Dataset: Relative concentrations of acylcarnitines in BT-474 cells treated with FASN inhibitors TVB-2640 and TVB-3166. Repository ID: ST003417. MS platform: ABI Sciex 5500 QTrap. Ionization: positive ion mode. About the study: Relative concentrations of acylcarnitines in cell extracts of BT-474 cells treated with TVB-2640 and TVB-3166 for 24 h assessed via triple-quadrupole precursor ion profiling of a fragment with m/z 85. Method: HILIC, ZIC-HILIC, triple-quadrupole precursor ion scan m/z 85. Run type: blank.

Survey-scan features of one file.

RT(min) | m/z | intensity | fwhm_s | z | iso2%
3.95 | 69.070 | 1.1e3 | 19 | - | -
4.10 | 69.070 | 1.3e3 | 7 | - | -
4.30 | 69.070 | 1.9e3 | 7 | - | -
4.42 | 86.096 | 4.1e3 | 33 | - | -
4.44 | 69.070 | 1.9e3 | 8 | - | -
6.44 | 90.055 | 8.1e4 | 84 | - | -
6.95 | 122.027 | 2.2e6 | 183 | - | -
7.15 | 76.039 | 1.1e5 | 74 | - | -
9.95 | 60.080 | 1.9e3 | 149 | - | -
11.39 | 60.080 | 2.5e4 | 12 | - | -
